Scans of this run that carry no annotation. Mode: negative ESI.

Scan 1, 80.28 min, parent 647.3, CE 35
297.0;72
341.1;73
427.0;63
429.0;1000
430.1;192
431.1;28

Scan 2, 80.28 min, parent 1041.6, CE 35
545.2;43
587.3;53
631.3;1000
857.2;927
894.7;22
896.3;28
942.6;146
986.9;25
989.2;32
993.1;22
994.1;51
995.2;22
996.3;39
997.2;32
1015.2;34
1021.2;50
1022.4;144
1023.2;53
1024.2;102

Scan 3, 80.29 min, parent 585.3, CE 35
215.1;42
217.1;25
235.0;154
349.2;68
367.1;1000
368.2;277
409.1;271
410.3;48
421.2;46
487.3;43
508.8;22
519.4;31
521.2;38
538.4;35
539.1;92
540.2;83
541.0;102
541.9;44

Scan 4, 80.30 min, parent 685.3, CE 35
538.7;123
539.8;31
540.7;72
639.2;114
641.1;1000
642.2;346
647.2;279
648.3;115
649.2;138
650.1;54

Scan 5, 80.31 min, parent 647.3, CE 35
297.1;77
341.0;76
427.1;52
429.1;1000
430.1;218
431.0;23

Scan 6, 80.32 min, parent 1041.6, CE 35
545.3;38
587.3;34
631.2;1000
857.2;942
994.4;33
995.5;47
996.8;25
1019.4;21
1022.2;63
1023.8;128
1024.6;34

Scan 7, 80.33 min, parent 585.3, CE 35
215.0;59
217.1;23
235.2;87
349.2;43
366.0;31
367.1;1000
368.2;158
409.2;251
410.2;52
421.2;46
487.4;37
521.1;26
538.9;43
539.8;55
540.8;104
565.8;21
566.6;23

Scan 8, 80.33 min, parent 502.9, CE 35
258.9;119
260.8;102
280.9;52
283.0;29
316.8;258
318.8;271
319.8;27
442.8;581
443.7;98
444.7;1000
445.8;167
456.8;56
458.1;26
458.8;93

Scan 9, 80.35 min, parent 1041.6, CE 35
404.2;34
545.2;47
587.4;28
631.2;1000
856.7;103
857.3;910
971.5;24
994.5;46
996.2;23
1009.3;39
1016.3;57
1021.8;49
1023.2;62
1024.2;64

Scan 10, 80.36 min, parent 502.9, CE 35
258.8;88
260.7;115
281.0;52
282.9;49
316.8;260
318.0;29
318.9;259
319.9;32
442.8;578
444.0;131
444.8;1000
445.8;179
446.9;32
456.9;46
457.9;24
458.8;77

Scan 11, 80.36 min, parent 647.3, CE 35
211.0;76
297.0;111
315.0;125
316.0;50
342.4;50
403.2;38
405.7;27
425.1;37
426.9;152
427.9;21
429.2;1000
430.1;182
430.9;145
491.7;61
540.9;27
545.6;69
548.0;41
550.7;29
561.1;25
567.3;88
585.3;51
588.8;140
590.6;31
597.8;47
602.3;76
604.3;29
605.1;53
614.3;32
615.0;33
626.6;33
628.0;27
628.7;35
629.5;225
631.2;48
631.9;152

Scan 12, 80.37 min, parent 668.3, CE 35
202.0;95
220.0;46
244.0;129
245.2;35
262.0;841
263.0;59
276.2;32
303.8;126
321.7;62
345.2;24
360.0;28
387.2;43
399.1;43
401.9;41
403.8;46
405.0;322
444.5;33
447.0;1000
448.1;194
465.0;427
465.9;106
466.8;26
578.5;29
608.0;83
608.9;193
609.9;94
610.8;161
611.8;48
622.1;32
622.9;23
623.9;32
626.1;199
627.0;63
648.4;23
650.4;28
651.2;31

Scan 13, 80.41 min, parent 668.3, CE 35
202.0;164
244.1;128
262.0;939
263.1;40
303.9;96
321.8;66
403.9;36
405.1;339
406.1;43
447.0;1000
448.1;168
464.3;39
465.1;450
465.8;40
478.8;43
515.8;21
598.6;39
608.8;143
609.8;64
610.8;102
611.8;47
622.0;50
626.1;282
627.2;128

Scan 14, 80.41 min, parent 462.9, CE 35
161.0;29
218.9;59
220.8;60
402.8;30
404.0;179
404.9;1000
405.8;209

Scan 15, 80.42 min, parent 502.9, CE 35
258.9;108
260.9;105
280.8;42
282.8;29
316.8;270
318.7;303
319.8;22
442.7;607
443.8;108
444.8;1000
445.8;181
446.8;66
456.8;47
458.7;58

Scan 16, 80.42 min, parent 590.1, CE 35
206.9;753
208.1;85
304.0;1000
305.1;146
366.0;53
368.0;39
370.1;43
370.9;26
390.9;23
448.8;932
449.9;198
505.1;23
530.7;39
531.8;837
532.9;206
545.8;30

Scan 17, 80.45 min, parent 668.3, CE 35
202.0;99
220.0;29
244.1;69
245.0;23
262.1;676
263.1;39
276.1;31
304.0;134
321.4;36
322.0;26
405.0;294
406.1;43
447.0;1000
448.1;162
465.0;282
466.1;57
598.5;22
608.1;41
608.9;116
610.1;77
610.9;68
622.0;31
626.1;266
627.2;82

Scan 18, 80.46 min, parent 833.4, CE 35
460.8;37
462.6;26
589.8;304
590.9;64
591.9;130
599.3;1000
600.4;324
611.8;29

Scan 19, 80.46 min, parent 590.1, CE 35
206.9;749
208.0;76
218.9;57
304.0;1000
305.1;150
347.8;42
366.1;94
368.0;93
368.9;33
370.0;52
448.8;968
449.9;298
530.2;21
531.8;828
532.9;226
545.3;25
546.0;30

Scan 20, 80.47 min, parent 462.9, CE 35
161.0;30
218.8;61
221.0;42
402.8;123
404.1;201
404.8;1000
405.8;150

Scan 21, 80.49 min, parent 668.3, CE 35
202.0;135
220.3;27
244.0;80
262.0;729
263.2;27
303.9;92
321.7;32
345.1;40
360.2;21
399.0;28
402.1;40
404.0;22
405.2;213
406.1;41
423.0;20
447.0;1000
448.1;158
465.0;324
466.0;66
477.7;22
507.4;22
608.2;84
608.9;108
609.9;70
610.8;65
626.2;292
627.2;38

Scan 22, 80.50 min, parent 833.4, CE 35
460.6;23
462.8;29
589.9;281
590.8;57
592.0;141
599.4;1000
600.4;326

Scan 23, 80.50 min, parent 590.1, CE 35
207.1;631
208.0;54
219.0;30
304.1;822
305.2;121
347.0;23
365.9;58
368.0;34
369.0;22
448.9;1000
449.9;214
530.8;38
531.9;735
532.9;210
545.7;47

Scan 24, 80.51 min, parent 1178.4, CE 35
422.6;46
447.0;26
465.1;129
466.2;20
506.9;197
508.0;32
524.7;218
525.9;20
608.1;95
609.0;22
625.8;39
668.0;1000
669.0;195
710.0;630
711.1;144
727.9;56
1159.5;44

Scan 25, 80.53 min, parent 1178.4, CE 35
422.8;25
465.1;147
466.2;21
506.9;202
524.8;187
525.8;24
608.1;104
625.7;43
668.1;1000
669.1;209
709.9;672
711.1;134
727.5;28
728.2;49
1159.3;40

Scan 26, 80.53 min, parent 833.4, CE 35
460.8;34
589.9;296
590.9;52
592.0;126
599.3;1000
600.4;275

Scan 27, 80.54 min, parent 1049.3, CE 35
422.8;35
465.0;93
506.9;161
524.4;53
525.0;166
625.8;74
668.0;784
669.1;35
710.0;1000
711.0;26
727.2;22
727.8;189
1031.0;20

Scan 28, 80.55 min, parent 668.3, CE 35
202.0;168
244.0;103
262.0;776
263.1;43
275.9;22
303.9;111
305.0;26
321.8;49
399.2;39
405.0;307
406.1;38
447.0;1000
448.2;170
465.0;359
466.1;69
598.5;22
608.3;83
609.0;47
610.0;28
611.0;26
626.1;281
627.1;78
666.2;22

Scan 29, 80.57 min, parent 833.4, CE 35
460.7;22
462.9;23
589.9;305
591.0;56
592.0;98
599.3;1000
600.3;341
611.8;28
775.3;24

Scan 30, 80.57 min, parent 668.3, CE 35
202.0;150
244.2;91
262.0;648
263.1;40
276.1;23
304.0;66
321.9;64
405.0;265
406.0;58
447.1;1000
448.2;166
465.0;243
465.9;47
608.2;67
608.8;83
610.7;49
626.2;237
627.2;49

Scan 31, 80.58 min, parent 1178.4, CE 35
405.2;24
422.8;32
447.1;33
465.1;153
466.2;40
506.9;245
507.9;29
524.8;230
525.9;29
608.1;80
609.2;25
625.8;40
668.1;1000
669.1;205
709.9;617
711.0;134
727.7;54
729.0;29
1151.1;35
1159.1;30

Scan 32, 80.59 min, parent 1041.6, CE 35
404.2;26
545.2;53
587.1;39
631.2;1000
857.1;969

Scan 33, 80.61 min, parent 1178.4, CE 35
405.1;23
422.7;35
465.1;158
507.1;192
508.1;23
524.8;209
525.7;21
608.1;82
609.0;22
625.6;25
668.1;1000
669.2;189
709.9;635
711.0;129
727.9;51

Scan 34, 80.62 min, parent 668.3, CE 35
202.1;109
244.0;49
262.1;749
263.2;54
304.0;100
345.1;23
405.1;240
406.2;74
447.0;1000
448.1;145
465.1;300
466.2;53
600.7;23
608.2;33
609.0;31
610.6;21
626.1;244
627.0;86

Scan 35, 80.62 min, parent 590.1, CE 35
207.1;721
208.1;73
219.0;32
304.1;807
305.2;157
347.9;42
366.2;29
368.1;23
370.1;26
448.8;1000
449.9;212
531.9;663
532.9;234
545.7;59
546.8;20

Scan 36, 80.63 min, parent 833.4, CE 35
340.9;27
460.8;26
462.9;32
589.8;278
590.9;59
591.9;112
599.3;1000
600.3;330
611.8;24

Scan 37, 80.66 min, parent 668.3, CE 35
202.1;101
244.1;94
262.0;751
263.1;73
303.9;80
305.0;25
321.9;57
387.0;31
399.3;24
405.1;260
406.1;27
447.1;1000
448.1;200
465.0;237
466.1;64
608.1;68
608.9;50
609.7;24
610.9;38
611.7;29
626.1;345
627.2;81

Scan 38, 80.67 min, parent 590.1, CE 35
207.0;694
208.1;73
219.0;30
304.0;1000
304.9;151
347.7;45
365.9;69
368.2;25
370.1;50
391.2;40
448.8;964
449.9;226
531.9;747
533.0;257
545.6;65

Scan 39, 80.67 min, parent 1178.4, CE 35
405.2;24
465.1;155
506.9;196
507.9;24
524.7;184
525.9;26
608.2;110
626.0;50
668.1;1000
669.1;184
709.9;673
711.0;113
727.9;48

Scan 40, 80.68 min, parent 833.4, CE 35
460.8;37
462.9;21
589.8;283
590.8;34
591.9;102
599.3;1000
600.3;333

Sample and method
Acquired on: Thermo Scientific LTQ FT
Repository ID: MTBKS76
